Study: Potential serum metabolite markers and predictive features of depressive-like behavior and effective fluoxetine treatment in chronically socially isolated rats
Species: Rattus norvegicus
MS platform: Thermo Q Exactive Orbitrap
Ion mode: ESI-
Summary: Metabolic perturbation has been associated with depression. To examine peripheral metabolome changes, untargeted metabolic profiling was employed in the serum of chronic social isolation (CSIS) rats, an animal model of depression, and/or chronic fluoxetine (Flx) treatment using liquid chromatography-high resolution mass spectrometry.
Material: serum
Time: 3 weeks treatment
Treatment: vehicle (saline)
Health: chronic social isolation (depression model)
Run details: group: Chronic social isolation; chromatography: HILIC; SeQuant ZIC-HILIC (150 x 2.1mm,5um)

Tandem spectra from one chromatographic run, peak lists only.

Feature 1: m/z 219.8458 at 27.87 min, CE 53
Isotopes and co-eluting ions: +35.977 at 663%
219.8457 100
184.8772 91
202.8882 86
141.0118 57
212.0957 55
63.0322 47

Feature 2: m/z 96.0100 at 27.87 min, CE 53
68.0144 100
62.5649 82
67.5436 75
81.1980 72
51.4793 66
85.7893 66
51.3745 64

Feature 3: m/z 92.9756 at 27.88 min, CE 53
65.0145 100
72.8849 71
65.2032 63
55.1269 61
56.4630 57

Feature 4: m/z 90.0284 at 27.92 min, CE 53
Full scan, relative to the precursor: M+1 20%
90.0286 100
85.4885 10
79.0123 9
66.0661 9
57.2899 8
70.5238 7
70.4979 7

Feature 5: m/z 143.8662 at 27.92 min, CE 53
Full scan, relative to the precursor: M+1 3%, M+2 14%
143.8663 100
130.1533 57
72.8799 54

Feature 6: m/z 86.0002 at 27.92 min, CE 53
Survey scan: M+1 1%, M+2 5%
86.0000 100
65.6035 28
81.9499 25
60.7962 24

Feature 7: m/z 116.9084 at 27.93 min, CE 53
99.9269 100
111.7595 24
105.4621 23
80.6922 21

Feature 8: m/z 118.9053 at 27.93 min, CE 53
101.0691 100
113.4812 94
113.3392 86
111.8466 84
116.2395 83
61.6079 77
61.3760 76

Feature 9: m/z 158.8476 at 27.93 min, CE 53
158.8486 100
156.8187 49
59.9405 49
74.9887 49

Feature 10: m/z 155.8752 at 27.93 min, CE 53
57.9756 100
91.9750 20
110.2352 20
75.6590 18
56.2942 17
58.2445 17
52.2007 15

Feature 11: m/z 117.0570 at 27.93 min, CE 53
99.9268 100
90.0044 23
58.9542 21

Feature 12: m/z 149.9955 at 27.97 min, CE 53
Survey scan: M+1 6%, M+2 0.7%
100.1947 100
122.3424 92
76.0992 92
145.5336 82
104.6652 80
84.4436 79

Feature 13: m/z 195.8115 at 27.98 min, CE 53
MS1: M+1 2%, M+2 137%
160.8433 100
195.8116 24
129.1373 5
152.1875 5
170.1722 5
55.9899 4
59.9725 4

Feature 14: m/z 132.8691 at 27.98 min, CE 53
132.8691 100
91.9765 24
110.0063 22
55.9376 18

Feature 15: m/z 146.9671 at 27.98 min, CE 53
61.9883 100
99.0512 5
74.4019 5
90.6846 4
72.5388 4
60.8673 4

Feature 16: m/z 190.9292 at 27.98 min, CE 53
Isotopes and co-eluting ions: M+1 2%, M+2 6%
102.9499 100
128.4606 58
60.6096 52
87.6036 50
51.4314 45
55.6824 42

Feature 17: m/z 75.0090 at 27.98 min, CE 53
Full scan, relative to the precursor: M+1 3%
75.0090 100
51.0389 16
52.5936 15
51.3506 15
58.1073 14

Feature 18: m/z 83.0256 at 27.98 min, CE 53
83.0255 100
63.0426 37
57.5554 34
51.8399 31

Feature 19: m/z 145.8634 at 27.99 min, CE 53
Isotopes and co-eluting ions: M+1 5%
58.1083 100
81.0733 96
60.5190 94
52.9873 92
57.8853 82

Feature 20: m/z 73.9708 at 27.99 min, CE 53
52.9974 100

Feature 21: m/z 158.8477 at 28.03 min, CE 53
113.9731 100
102.6966 85
155.0624 84
64.4390 81
59.9760 78
86.5535 74
79.4797 71

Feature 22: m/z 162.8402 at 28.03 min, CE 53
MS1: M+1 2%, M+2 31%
162.8403 100
95.0382 5
99.4120 4
111.3347 4
71.5310 3
51.0647 3

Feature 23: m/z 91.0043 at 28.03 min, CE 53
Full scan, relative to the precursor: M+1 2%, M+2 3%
81.9749 100
51.4620 95
68.3464 92
56.0233 83
56.7399 81

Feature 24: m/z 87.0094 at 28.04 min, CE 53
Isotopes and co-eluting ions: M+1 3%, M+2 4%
87.0092 100
78.0049 57
84.1061 50
55.0559 50

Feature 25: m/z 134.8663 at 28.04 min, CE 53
134.8667 100
112.6372 20
54.1679 17
94.9491 16

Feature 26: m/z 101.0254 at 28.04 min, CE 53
69.9533 100
99.1474 88
79.8049 77

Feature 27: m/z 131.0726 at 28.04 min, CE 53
131.0726 100
66.2815 74
84.7268 73
50.1423 72
63.9220 67

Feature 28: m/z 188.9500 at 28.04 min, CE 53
129.1723 100
182.5719 86
144.9607 79
183.7943 78
56.7429 72

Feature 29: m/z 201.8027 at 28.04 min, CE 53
68.8914 100
187.0463 97
68.7015 84
108.3998 78
58.1161 78
55.6870 73
53.7953 62

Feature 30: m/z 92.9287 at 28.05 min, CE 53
65.0144 100
79.0166 86
57.0792 81

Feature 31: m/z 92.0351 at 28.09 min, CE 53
92.0352 100
77.9315 11
67.6408 10
55.6833 10

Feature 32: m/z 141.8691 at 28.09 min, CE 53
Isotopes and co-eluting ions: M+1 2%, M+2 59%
79.0290 100
66.0905 85
78.4444 78
54.5803 77

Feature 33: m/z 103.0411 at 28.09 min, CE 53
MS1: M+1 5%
103.0410 100
57.0345 62
68.3609 56
59.5061 52

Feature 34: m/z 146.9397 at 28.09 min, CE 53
61.9882 100
89.0252 7
127.8829 6
112.9226 5
62.0473 4
58.0330 4
62.0759 4

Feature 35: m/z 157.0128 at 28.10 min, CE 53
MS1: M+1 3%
89.0251 100
113.9042 44
117.3459 41
129.2346 41
65.1098 40
129.2691 38
79.9014 37
60.7065 36

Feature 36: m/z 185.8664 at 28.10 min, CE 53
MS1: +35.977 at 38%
61.9883 100
173.1223 93
111.9947 85
50.9240 75

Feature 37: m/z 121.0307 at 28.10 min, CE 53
121.0311 100
71.7987 38
91.7830 38
66.0506 36
70.3512 34
71.2185 33
79.3202 33
85.7491 31
57.8577 29
50.5098 28

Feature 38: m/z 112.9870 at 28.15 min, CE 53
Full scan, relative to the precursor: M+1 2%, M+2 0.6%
68.9958 100
106.7240 11
80.5052 11
98.9380 10
66.3298 10
67.8415 10
73.9856 10
69.6347 9
54.6110 9

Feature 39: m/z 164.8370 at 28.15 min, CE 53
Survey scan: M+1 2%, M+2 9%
164.8373 100
95.2845 11
52.5689 10

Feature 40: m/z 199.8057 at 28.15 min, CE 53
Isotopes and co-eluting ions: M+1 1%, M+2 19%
162.8401 100
164.8371 99
199.8059 69
91.9784 17
57.0840 16

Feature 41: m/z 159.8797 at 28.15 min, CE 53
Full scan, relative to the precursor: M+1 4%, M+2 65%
141.8693 100
159.8798 55
138.3458 19
124.3195 17
53.1416 13

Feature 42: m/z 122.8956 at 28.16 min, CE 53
122.8957 100
107.9891 97
104.8256 96
57.6947 92
63.0702 84
75.2945 83

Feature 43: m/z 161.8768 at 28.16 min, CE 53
161.8764 100
143.8666 88
79.5659 42
64.1626 41
74.2725 36

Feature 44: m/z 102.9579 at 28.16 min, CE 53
57.0343 100
59.0137 92
60.7825 89
57.2399 81
55.8804 80
57.4897 79

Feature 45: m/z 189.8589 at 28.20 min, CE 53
143.8664 100
61.9882 95
161.8766 65
189.8593 12
150.8470 7
150.8817 7

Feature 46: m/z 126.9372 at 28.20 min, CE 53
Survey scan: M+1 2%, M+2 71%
82.9465 100
82.8037 60
75.2715 56
65.0465 56
75.1799 55
59.0176 54

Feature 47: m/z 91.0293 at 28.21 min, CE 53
91.0292 100
72.3486 71
78.3656 62
71.1074 55
85.1328 54
81.3315 50

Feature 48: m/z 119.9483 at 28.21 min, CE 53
61.9883 100
98.9463 10
68.0611 9
58.2882 9
75.1575 9

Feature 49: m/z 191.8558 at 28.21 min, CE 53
61.9883 100
145.8636 77
163.8736 48
119.8470 32

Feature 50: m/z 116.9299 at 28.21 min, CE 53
99.9268 100
116.9300 84
106.5870 32
64.4862 30
90.5363 29
58.1474 28
94.4399 28

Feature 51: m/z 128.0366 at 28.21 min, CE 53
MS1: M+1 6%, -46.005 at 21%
80.8381 100
105.5665 97
58.5517 90
63.7314 79
53.3799 78
51.4821 75

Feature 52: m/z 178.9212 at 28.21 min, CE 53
57.9755 100
101.6582 37
60.2528 30
51.4601 28

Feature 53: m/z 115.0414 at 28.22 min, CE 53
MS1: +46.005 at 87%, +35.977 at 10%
77.3890 100
96.1215 96
54.4885 95
56.5730 90
63.7089 90
50.0047 88
78.6787 80

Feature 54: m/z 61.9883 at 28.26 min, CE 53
61.9883 100

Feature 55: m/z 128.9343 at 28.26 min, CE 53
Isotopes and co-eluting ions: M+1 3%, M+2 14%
101.4511 100
82.5578 93
54.1767 87
69.8605 86

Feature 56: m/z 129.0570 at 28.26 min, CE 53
84.9436 100
91.9772 66
91.9720 63
109.9132 55
95.0934 51

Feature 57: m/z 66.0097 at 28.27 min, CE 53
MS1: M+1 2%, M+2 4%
66.0098 100
62.9518 5
58.8615 5
56.4924 4

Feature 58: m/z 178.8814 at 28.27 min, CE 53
57.9755 100
84.9748 34
74.2650 34
54.1419 29
64.4266 26

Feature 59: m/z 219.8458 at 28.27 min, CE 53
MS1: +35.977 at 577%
219.8460 100
184.8773 88
215.4767 54
134.6102 41
89.3584 39
60.5097 35

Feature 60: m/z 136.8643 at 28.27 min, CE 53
93.0353 100
136.8639 85
116.9380 44
